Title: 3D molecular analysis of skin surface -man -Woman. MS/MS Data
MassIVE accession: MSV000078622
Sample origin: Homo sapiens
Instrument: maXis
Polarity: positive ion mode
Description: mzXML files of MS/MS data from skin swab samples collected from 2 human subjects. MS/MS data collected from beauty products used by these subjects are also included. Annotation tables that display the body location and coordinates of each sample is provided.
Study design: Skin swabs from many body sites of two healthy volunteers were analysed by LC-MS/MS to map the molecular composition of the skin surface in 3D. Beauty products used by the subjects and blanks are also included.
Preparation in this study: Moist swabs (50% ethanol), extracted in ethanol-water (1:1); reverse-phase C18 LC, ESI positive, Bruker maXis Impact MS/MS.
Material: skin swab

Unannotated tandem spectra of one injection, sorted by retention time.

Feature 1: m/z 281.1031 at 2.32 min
masses: [122.051, 136.906, 153.062, 163.068, 172.900, 179.210, 183.073, 185.087, 197.082, 209.088, 214.050, 219.071, 221.080, 224.100, 235.097, 259.065, 263.084, 279.129]
heights: [89, 63, 83, 74, 71, 100, 69, 69, 69, 72, 99, 65, 77, 72, 65, 86, 74, 83]

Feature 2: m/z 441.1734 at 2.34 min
masses: [97.034, 130.125, 173.020, 212.086, 221.074, 231.035, 239.065, 263.148, 278.072, 299.738, 373.224, 378.045, 398.073, 400.208, 426.395, 438.204, 439.238, 441.176]
heights: [13, 12, 12, 14, 13, 13, 13, 14, 12, 12, 13, 18, 14, 15, 12, 12, 14, 100]

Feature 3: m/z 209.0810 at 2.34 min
masses: [103.968, 105.080, 128.066, 155.003, 156.045, 158.932, 162.026, 175.097, 181.930, 185.014, 189.094, 193.058, 193.096, 193.143, 207.125, 207.208, 209.083]
heights: [29, 35, 22, 29, 43, 18, 5, 27, 24, 26, 34, 25, 16, 9, 29, 29, 100]

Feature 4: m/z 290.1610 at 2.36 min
masses: [139.044, 140.100, 149.034, 158.103, 160.143, 182.156, 183.108, 216.107, 219.126, 226.145, 226.164, 227.145, 229.226, 230.144, 237.114, 272.154, 273.189, 290.160]
heights: [50, 39, 45, 37, 68, 39, 37, 42, 50, 100, 45, 63, 43, 69, 39, 37, 47, 93]

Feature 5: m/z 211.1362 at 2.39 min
masses: [99.054, 99.991, 110.891, 123.086, 126.132, 153.114, 153.131, 160.001, 163.081, 164.097, 168.943, 169.129, 175.118, 177.054, 193.146, 195.120, 209.083, 211.134]
heights: [52, 77, 9, 82, 73, 52, 70, 58, 55, 89, 58, 59, 100, 56, 68, 24, 38, 79]

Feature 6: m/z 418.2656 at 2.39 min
masses: [240.100, 252.113, 257.136, 257.165, 260.132, 270.001, 302.054, 350.221, 353.091, 357.025, 372.106, 385.183, 397.212, 397.664, 400.193, 401.093, 401.232, 416.730]
heights: [33, 36, 75, 36, 33, 45, 44, 36, 40, 36, 44, 44, 32, 32, 44, 36, 100, 36]

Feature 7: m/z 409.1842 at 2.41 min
masses: [143.110, 148.073, 175.097, 189.064, 204.954, 209.970, 211.962, 223.091, 253.147, 297.163, 325.181, 341.090, 350.143, 359.243, 367.025, 381.213, 387.217, 409.182]
heights: [19, 21, 16, 21, 17, 19, 16, 14, 24, 18, 19, 21, 16, 17, 15, 19, 26, 100]

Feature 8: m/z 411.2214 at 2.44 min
masses: [120.089, 173.091, 183.102, 205.111, 217.108, 224.103, 239.120, 241.144, 278.162, 317.131, 365.144, 391.171, 393.157, 395.781, 404.968, 409.142, 409.187, 411.222]
heights: [24, 21, 26, 20, 24, 27, 20, 23, 24, 20, 20, 26, 25, 33, 26, 38, 75, 100]

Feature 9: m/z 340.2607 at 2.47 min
masses: [80.004, 114.102, 150.947, 161.133, 224.142, 226.029, 227.179, 245.081, 258.075, 269.106, 280.090, 283.149, 297.156, 303.065, 304.098, 311.184, 322.247, 340.259]
heights: [28, 34, 22, 19, 25, 21, 20, 25, 22, 23, 20, 20, 21, 21, 22, 24, 74, 100]

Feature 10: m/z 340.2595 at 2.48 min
masses: [114.101, 165.092, 175.078, 181.051, 196.990, 209.167, 226.199, 228.982, 231.089, 239.034, 240.103, 253.036, 257.254, 281.044, 302.192, 322.248, 325.091, 340.260]
heights: [17, 21, 21, 24, 19, 17, 19, 18, 17, 21, 21, 18, 19, 21, 17, 53, 42, 100]

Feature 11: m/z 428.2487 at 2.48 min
masses: [105.074, 130.082, 148.073, 183.124, 199.040, 210.086, 231.098, 235.103, 239.077, 241.138, 305.172, 356.051, 377.144, 381.104, 411.219, 411.261, 412.218, 413.222]
heights: [15, 13, 14, 13, 16, 17, 15, 14, 14, 13, 15, 14, 15, 15, 100, 14, 23, 22]

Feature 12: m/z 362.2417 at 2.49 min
masses: [105.046, 125.054, 139.045, 162.069, 163.084, 167.072, 177.056, 188.096, 191.069, 197.082, 204.994, 207.136, 233.075, 246.157, 298.076, 343.191, 345.093, 362.240]
heights: [7, 8, 16, 7, 7, 7, 8, 9, 7, 8, 9, 9, 7, 7, 12, 8, 9, 100]

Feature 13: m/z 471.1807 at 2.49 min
masses: [114.099, 155.076, 243.090, 255.120, 271.229, 283.108, 283.144, 284.162, 285.155, 298.145, 299.056, 419.258, 430.266, 449.166, 455.248, 456.258, 469.372, 471.181]
heights: [13, 11, 12, 12, 12, 12, 11, 25, 12, 12, 12, 13, 12, 11, 14, 15, 12, 100]

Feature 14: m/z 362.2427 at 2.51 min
masses: [119.007, 147.051, 158.076, 163.079, 193.091, 207.125, 209.051, 211.070, 215.094, 243.128, 269.102, 272.078, 289.098, 303.110, 344.084, 345.104, 347.341, 362.241]
heights: [22, 21, 22, 22, 29, 21, 23, 24, 28, 23, 23, 20, 29, 24, 32, 24, 29, 100]

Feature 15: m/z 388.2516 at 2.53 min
masses: [133.091, 149.027, 161.102, 207.134, 212.112, 214.108, 243.116, 264.092, 278.039, 319.048, 328.109, 335.183, 371.227, 372.213, 372.238, 373.266, 374.236, 388.249]
heights: [13, 13, 11, 11, 13, 14, 13, 11, 11, 11, 12, 11, 100, 12, 21, 12, 11, 24]

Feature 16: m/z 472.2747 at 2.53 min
masses: [99.052, 139.059, 163.096, 219.132, 247.101, 248.962, 295.186, 302.172, 305.160, 399.778, 411.240, 411.652, 412.169, 427.217, 434.396, 455.248, 456.241, 472.269]
heights: [11, 13, 14, 12, 13, 14, 11, 11, 11, 13, 12, 14, 12, 13, 15, 100, 25, 48]

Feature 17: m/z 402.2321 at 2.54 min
masses: [149.034, 149.068, 172.957, 190.138, 191.105, 233.096, 249.145, 251.146, 254.196, 298.162, 348.161, 371.173, 373.716, 385.200, 386.205, 399.829, 400.184, 402.233]
heights: [39, 43, 32, 34, 40, 32, 33, 32, 37, 34, 33, 34, 39, 100, 34, 49, 33, 37]

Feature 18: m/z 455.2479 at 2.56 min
masses: [120.093, 122.079, 151.101, 155.075, 211.099, 212.107, 215.139, 283.145, 302.137, 305.174, 331.180, 367.193, 396.221, 421.150, 432.221, 437.117, 438.012, 455.247]
heights: [27, 20, 22, 19, 27, 25, 19, 22, 23, 24, 22, 24, 22, 20, 22, 25, 26, 100]

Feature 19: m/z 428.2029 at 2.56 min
masses: [111.050, 163.079, 183.121, 184.074, 184.111, 185.076, 189.094, 211.128, 265.144, 267.069, 295.169, 377.233, 382.209, 392.672, 411.223, 412.229, 419.156, 428.204]
heights: [32, 32, 36, 37, 34, 32, 33, 31, 44, 32, 31, 36, 43, 44, 64, 35, 38, 100]

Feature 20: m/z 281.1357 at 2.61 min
masses: [104.065, 125.139, 165.062, 165.213, 199.031, 202.058, 205.111, 220.105, 223.141, 247.185, 247.248, 263.074, 264.108, 265.144, 277.843, 278.690, 279.122, 281.137]
heights: [45, 32, 31, 42, 30, 32, 38, 36, 32, 29, 36, 44, 29, 62, 26, 40, 42, 100]

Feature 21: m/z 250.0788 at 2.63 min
masses: [110.981, 121.103, 131.172, 140.147, 140.992, 143.112, 155.087, 179.181, 184.048, 189.069, 190.077, 193.057, 213.108, 220.211, 221.053, 231.104, 235.099, 250.077]
heights: [67, 69, 84, 85, 51, 75, 56, 57, 100, 84, 57, 98, 64, 74, 52, 84, 82, 77]

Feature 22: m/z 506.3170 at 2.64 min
masses: [110.073, 110.099, 163.081, 189.121, 194.132, 229.105, 251.108, 265.105, 299.112, 317.120, 317.149, 339.027, 345.144, 414.078, 464.868, 471.284, 489.291, 506.318]
heights: [55, 59, 52, 49, 55, 63, 49, 47, 45, 46, 45, 52, 45, 47, 59, 49, 83, 100]

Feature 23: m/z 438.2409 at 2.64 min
masses: [120.087, 129.110, 165.067, 189.102, 193.091, 240.032, 256.103, 280.123, 287.887, 288.049, 297.056, 301.293, 404.231, 407.173, 418.288, 419.229, 435.329, 438.241]
heights: [22, 31, 26, 23, 28, 27, 26, 24, 25, 26, 26, 32, 24, 22, 22, 24, 23, 100]

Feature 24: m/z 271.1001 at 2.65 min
masses: [129.061, 149.063, 152.068, 159.990, 199.090, 205.162, 211.209, 215.129, 221.057, 231.165, 233.151, 242.183, 246.098, 250.072, 254.177, 269.115, 269.174, 271.098]
heights: [32, 38, 46, 48, 41, 38, 41, 38, 36, 39, 34, 35, 53, 34, 37, 100, 32, 69]

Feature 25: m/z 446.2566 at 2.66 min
masses: [107.093, 133.089, 144.896, 156.959, 173.093, 176.133, 219.123, 225.021, 229.136, 265.141, 265.167, 317.181, 331.093, 342.075, 379.727, 413.179, 429.090, 429.236]
heights: [29, 32, 29, 24, 24, 23, 23, 29, 25, 32, 27, 25, 25, 24, 27, 23, 22, 100]

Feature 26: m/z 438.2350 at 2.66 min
masses: [148.910, 151.880, 194.046, 234.042, 239.129, 243.084, 254.148, 262.103, 265.134, 285.149, 297.114, 332.046, 348.127, 412.476, 421.195, 425.183, 435.272, 436.215]
heights: [83, 72, 100, 85, 91, 79, 76, 79, 83, 78, 76, 81, 93, 93, 98, 76, 88, 81]

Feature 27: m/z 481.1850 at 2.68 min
masses: [120.091, 121.070, 122.043, 133.070, 137.065, 181.056, 193.129, 205.071, 221.051, 237.054, 239.070, 270.102, 284.111, 315.123, 316.143, 327.122, 339.137, 355.132]
heights: [23, 26, 35, 24, 100, 25, 24, 24, 25, 26, 26, 24, 32, 81, 25, 23, 25, 27]

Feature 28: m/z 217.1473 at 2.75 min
masses: [103.058, 105.074, 115.066, 124.091, 128.068, 131.055, 131.095, 145.038, 145.066, 145.109, 157.066, 159.080, 167.840, 175.081, 176.007, 183.108, 185.127, 201.095]
heights: [65, 56, 65, 62, 59, 65, 69, 83, 69, 66, 68, 72, 70, 63, 65, 66, 72, 100]

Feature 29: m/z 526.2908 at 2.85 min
masses: [124.084, 151.091, 167.129, 174.084, 219.103, 220.108, 237.127, 260.145, 264.127, 265.114, 267.160, 281.136, 336.186, 435.267, 491.227, 495.896, 510.238, 526.292]
heights: [31, 37, 29, 29, 41, 51, 35, 32, 28, 28, 57, 51, 28, 29, 31, 30, 29, 100]

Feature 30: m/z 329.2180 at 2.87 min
masses: [147.048, 155.045, 155.075, 164.114, 179.042, 193.069, 205.051, 207.096, 210.074, 236.900, 255.106, 257.152, 282.089, 287.061, 290.087, 311.163, 313.142, 329.218]
heights: [23, 23, 23, 23, 26, 23, 24, 31, 22, 24, 24, 23, 24, 24, 23, 22, 23, 100]
